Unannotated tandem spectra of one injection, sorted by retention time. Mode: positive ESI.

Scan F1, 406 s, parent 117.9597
mz_array: [58.065, 59.073, 59.930, 76.933, 94.943]
intensity_array: [100, 66, 3, 4, 2]

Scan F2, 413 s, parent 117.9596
mz_array: [58.065, 59.073, 59.930, 76.933, 94.943]
intensity_array: [100, 66, 2, 5, 3]

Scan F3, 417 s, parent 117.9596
mz_array: [58.065, 59.073, 59.930, 76.933, 94.943]
intensity_array: [100, 67, 2, 5, 2]

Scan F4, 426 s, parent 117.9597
mz_array: [58.065, 59.073, 76.933, 94.943]
intensity_array: [100, 64, 4, 2]

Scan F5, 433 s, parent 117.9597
mz_array: [58.065, 59.073, 59.930, 76.933, 94.943]
intensity_array: [100, 65, 3, 6, 3]

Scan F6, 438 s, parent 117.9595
mz_array: [58.065, 59.073, 59.930, 76.933, 94.943]
intensity_array: [100, 70, 2, 5, 3]

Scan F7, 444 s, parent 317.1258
mz_array: [81.033, 162.068, 177.055, 178.063, 179.071, 189.055, 190.063, 191.034, 191.071, 193.086, 205.050, 206.058, 221.081, 274.108]
intensity_array: [4, 7, 13, 5, 3, 3, 33, 7, 4, 27, 11, 12, 100, 22]

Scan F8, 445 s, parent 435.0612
mz_array: [190.062, 193.086, 194.094, 205.050, 206.057, 221.081, 222.087, 236.068, 272.128, 274.108, 289.131, 302.102, 317.126]
intensity_array: [7, 6, 2, 8, 2, 100, 3, 2, 5, 26, 19, 10, 19]

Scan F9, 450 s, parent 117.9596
mz_array: [58.065, 59.073, 76.933, 94.943]
intensity_array: [100, 69, 5, 3]

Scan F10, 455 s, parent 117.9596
mz_array: [58.065, 59.073, 76.933, 94.943]
intensity_array: [100, 67, 4, 2]

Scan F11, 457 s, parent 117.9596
mz_array: [58.065, 59.073, 76.933, 94.943]
intensity_array: [100, 68, 5, 3]

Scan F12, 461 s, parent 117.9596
mz_array: [58.065, 59.073, 59.930, 76.933, 94.944]
intensity_array: [100, 67, 2, 4, 2]

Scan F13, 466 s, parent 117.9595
mz_array: [58.065, 59.073, 59.930, 76.933, 94.943]
intensity_array: [100, 67, 2, 5, 2]

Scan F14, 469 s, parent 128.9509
mz_array: [55.934, 69.044, 69.934, 70.942, 87.944, 89.058, 105.955]
intensity_array: [10, 100, 23, 11, 7, 5, 10]

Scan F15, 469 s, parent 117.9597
mz_array: [58.065, 59.073, 76.933, 94.943]
intensity_array: [100, 68, 5, 2]

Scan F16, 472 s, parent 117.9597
mz_array: [58.065, 59.073, 59.930, 76.933, 94.943]
intensity_array: [100, 67, 3, 6, 3]

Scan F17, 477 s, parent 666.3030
mz_array: [81.033, 150.055, 167.994, 178.050, 198.080, 367.123]
intensity_array: [48, 31, 4, 100, 4, 6]

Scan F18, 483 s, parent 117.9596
mz_array: [58.065, 59.073, 76.933, 94.944]
intensity_array: [100, 67, 4, 2]

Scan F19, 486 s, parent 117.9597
mz_array: [58.065, 59.073, 76.933, 94.943]
intensity_array: [100, 66, 5, 3]

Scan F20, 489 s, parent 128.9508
mz_array: [55.934, 69.044, 69.934, 70.942, 87.944, 88.952, 105.955]
intensity_array: [17, 100, 23, 10, 6, 5, 11]

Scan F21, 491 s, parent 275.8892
mz_array: [81.033, 136.161, 162.055, 177.078, 180.888, 198.045, 208.097, 208.883, 226.894]
intensity_array: [22, 4, 16, 100, 21, 4, 9, 14, 8]

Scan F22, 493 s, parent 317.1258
mz_array: [98.060, 162.068, 177.055, 178.063, 179.071, 189.055, 190.063, 191.034, 191.070, 193.086, 205.050, 206.058, 221.081, 274.108]
intensity_array: [3, 6, 13, 5, 3, 4, 34, 7, 3, 27, 12, 12, 100, 23]

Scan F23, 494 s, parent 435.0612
mz_array: [190.063, 193.086, 194.094, 205.050, 206.058, 220.073, 221.081, 222.088, 236.068, 272.129, 274.108, 289.131, 302.103, 317.126]
intensity_array: [7, 6, 2, 8, 2, 2, 100, 2, 2, 5, 26, 19, 10, 19]

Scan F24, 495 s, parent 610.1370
mz_array: [178.063, 190.062, 191.034, 193.086, 206.058, 221.081]
intensity_array: [2, 14, 4, 13, 7, 100]

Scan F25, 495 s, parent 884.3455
mz_array: [190.064, 221.081, 237.223, 260.101, 317.124, 402.085, 437.803, 593.434, 712.962, 822.932]
intensity_array: [9, 100, 10, 10, 17, 11, 9, 12, 10, 10]

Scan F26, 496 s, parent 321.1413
mz_array: [163.070, 190.061, 191.066, 192.067, 193.070, 194.089, 195.091, 196.094, 208.062, 209.065, 221.081, 222.084, 223.086, 224.089]
intensity_array: [10, 14, 31, 33, 32, 20, 20, 24, 13, 16, 13, 38, 70, 100]

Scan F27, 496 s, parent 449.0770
mz_array: [190.062, 193.086, 205.051, 206.057, 221.081, 237.076, 237.842, 252.100, 274.109, 289.130, 302.101, 317.124, 330.043, 358.040]
intensity_array: [13, 10, 5, 6, 100, 7, 4, 7, 11, 6, 4, 9, 3, 3]

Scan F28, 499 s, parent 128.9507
mz_array: [55.934, 69.044, 69.934, 70.941, 87.944, 90.122, 105.955]
intensity_array: [14, 100, 22, 8, 7, 4, 7]

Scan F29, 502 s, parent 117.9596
mz_array: [58.065, 59.073, 76.933, 94.943]
intensity_array: [100, 67, 5, 2]

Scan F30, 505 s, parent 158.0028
mz_array: [57.070, 57.935, 60.986, 74.937, 75.935, 78.997, 92.948, 93.946, 97.007, 106.992, 115.964, 116.961, 125.002, 143.073]
intensity_array: [8, 5, 11, 34, 19, 100, 18, 15, 76, 26, 5, 6, 8, 5]

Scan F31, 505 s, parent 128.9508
mz_array: [50.024, 50.060, 55.934, 69.044, 69.934, 70.942, 87.944, 88.952]
intensity_array: [4, 5, 14, 100, 36, 9, 6, 11]

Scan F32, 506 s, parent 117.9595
mz_array: [58.065, 59.073, 59.930, 76.933, 94.943, 95.049]
intensity_array: [100, 63, 2, 6, 3, 3]

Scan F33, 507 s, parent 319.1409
mz_array: [162.067, 177.054, 179.068, 190.062, 191.034, 191.066, 193.086, 194.090, 205.049, 206.057, 207.061, 221.081, 222.084, 276.123]
intensity_array: [8, 10, 7, 35, 7, 21, 27, 16, 7, 12, 6, 100, 37, 31]

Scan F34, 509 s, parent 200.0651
mz_array: [55.934, 71.929, 72.937, 73.945, 88.968, 89.940, 90.947, 96.961, 107.950, 113.963, 114.971, 117.934, 128.950, 135.945]
intensity_array: [100, 4, 20, 4, 3, 5, 19, 16, 12, 4, 10, 3, 30, 15]

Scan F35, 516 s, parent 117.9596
mz_array: [58.065, 59.073, 76.933, 94.943]
intensity_array: [100, 67, 4, 3]

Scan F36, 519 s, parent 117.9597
mz_array: [58.065, 59.073, 76.933, 94.943]
intensity_array: [100, 68, 4, 2]

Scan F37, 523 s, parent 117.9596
mz_array: [58.065, 59.073, 76.933, 94.943]
intensity_array: [100, 65, 5, 2]

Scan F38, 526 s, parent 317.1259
mz_array: [147.044, 162.067, 163.038, 175.039, 178.062, 189.054, 190.062, 191.033, 191.068, 193.085, 206.057, 221.080, 222.084, 275.110]
intensity_array: [4, 12, 4, 2, 10, 5, 49, 10, 6, 38, 18, 100, 9, 3]

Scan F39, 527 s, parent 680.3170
mz_array: [81.033, 110.024, 122.060, 150.055, 178.050, 221.081, 300.124, 382.141, 395.150, 410.136, 413.160, 441.154]
intensity_array: [50, 3, 2, 28, 100, 2, 5, 3, 3, 2, 5, 3]

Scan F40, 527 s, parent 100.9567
mz_array: [58.029, 59.032, 59.060, 60.045]
intensity_array: [10, 9, 100, 16]

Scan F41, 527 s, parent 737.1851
mz_array: [101.072, 103.051, 128.136, 178.053, 198.007, 221.085, 249.020, 303.032, 305.048, 331.028, 349.038]
intensity_array: [6, 4, 4, 11, 4, 4, 7, 100, 8, 28, 14]

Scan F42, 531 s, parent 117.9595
mz_array: [58.065, 59.073, 76.933, 94.943]
intensity_array: [100, 69, 5, 3]

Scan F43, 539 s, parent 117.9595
mz_array: [58.065, 59.073, 76.933, 94.943]
intensity_array: [100, 70, 5, 2]

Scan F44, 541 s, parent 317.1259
mz_array: [81.033, 98.060, 162.068, 177.055, 178.062, 179.070, 190.062, 191.034, 191.071, 193.086, 205.050, 206.057, 221.081, 274.108]
intensity_array: [3, 4, 7, 13, 4, 3, 33, 7, 3, 28, 10, 11, 100, 23]

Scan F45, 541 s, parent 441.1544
mz_array: [190.062, 195.065, 205.086, 219.102, 221.081, 245.081, 352.094, 353.101, 356.125, 367.116, 368.125, 369.097, 371.149, 399.144]
intensity_array: [7, 100, 15, 12, 32, 32, 6, 24, 8, 7, 13, 13, 35, 63]

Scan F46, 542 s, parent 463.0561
mz_array: [190.062, 193.086, 194.094, 205.049, 220.074, 221.081, 222.088, 236.068, 272.129, 274.108, 289.132, 302.103, 317.126]
intensity_array: [3, 4, 2, 7, 2, 100, 3, 2, 4, 29, 23, 12, 26]

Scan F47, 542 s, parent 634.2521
mz_array: [190.062, 193.086, 205.049, 221.081, 222.089, 236.068, 272.129, 274.108, 289.131, 302.103, 317.126, 381.134, 397.128, 425.124]
intensity_array: [6, 5, 8, 100, 3, 3, 7, 34, 32, 16, 41, 7, 4, 3]

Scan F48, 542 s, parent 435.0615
mz_array: [190.062, 193.086, 194.093, 199.062, 205.049, 221.081, 222.087, 236.068, 272.128, 274.108, 289.131, 302.103, 311.025, 317.126]
intensity_array: [8, 5, 3, 2, 9, 100, 3, 3, 4, 23, 20, 11, 2, 17]

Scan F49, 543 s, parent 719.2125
mz_array: [190.065, 193.088, 206.062, 221.084, 313.368, 374.095, 402.093, 420.103, 453.134, 678.262, 695.394]
intensity_array: [3, 5, 3, 100, 3, 2, 36, 10, 4, 3, 2]

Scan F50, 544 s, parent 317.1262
mz_array: [84.959, 162.067, 174.900, 177.055, 189.055, 190.062, 192.911, 193.085, 202.895, 205.049, 206.057, 221.081, 248.900, 274.108]
intensity_array: [24, 6, 7, 20, 6, 31, 8, 26, 8, 12, 8, 100, 13, 21]

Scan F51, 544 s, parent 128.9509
mz_array: [55.054, 55.934, 69.044, 69.934, 70.941, 114.034]
intensity_array: [4, 12, 100, 13, 4, 3]

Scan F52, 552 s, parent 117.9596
mz_array: [58.065, 59.073, 76.933, 94.943]
intensity_array: [100, 66, 5, 2]

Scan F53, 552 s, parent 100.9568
mz_array: [55.054, 58.029, 59.060, 60.044]
intensity_array: [6, 6, 100, 12]

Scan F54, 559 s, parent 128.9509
mz_array: [55.934, 69.044, 69.934, 70.064, 74.028, 78.070, 95.966, 105.955]
intensity_array: [11, 100, 13, 3, 4, 4, 5, 7]

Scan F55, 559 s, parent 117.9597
mz_array: [58.065, 59.073, 76.933, 94.943]
intensity_array: [100, 65, 4, 2]

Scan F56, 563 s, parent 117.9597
mz_array: [58.065, 59.073, 76.933]
intensity_array: [100, 67, 5]

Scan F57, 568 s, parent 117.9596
mz_array: [58.065, 59.073, 59.930, 76.933, 94.943, 95.049]
intensity_array: [100, 67, 2, 5, 3, 2]

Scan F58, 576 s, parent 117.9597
mz_array: [58.065, 59.073, 59.930, 76.933, 94.943]
intensity_array: [100, 67, 2, 5, 2]

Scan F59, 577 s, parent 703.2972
mz_array: [469.153, 497.192, 528.171, 556.204, 557.212, 629.234, 630.240, 633.263, 644.258, 657.266, 658.273, 659.278, 685.296, 703.307]
intensity_array: [7, 22, 6, 21, 22, 11, 23, 8, 9, 100, 89, 10, 68, 71]

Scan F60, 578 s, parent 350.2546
mz_array: [81.000, 87.062, 89.059, 91.021, 92.079, 105.073, 107.052, 109.031, 115.093, 133.104, 135.083, 143.088, 156.119, 171.120]
intensity_array: [5, 20, 9, 10, 5, 48, 8, 24, 73, 100, 20, 35, 6, 38]

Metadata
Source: Piper fimbriulatum
Method: Orbitrap ID-X, LC-MS/MS
Data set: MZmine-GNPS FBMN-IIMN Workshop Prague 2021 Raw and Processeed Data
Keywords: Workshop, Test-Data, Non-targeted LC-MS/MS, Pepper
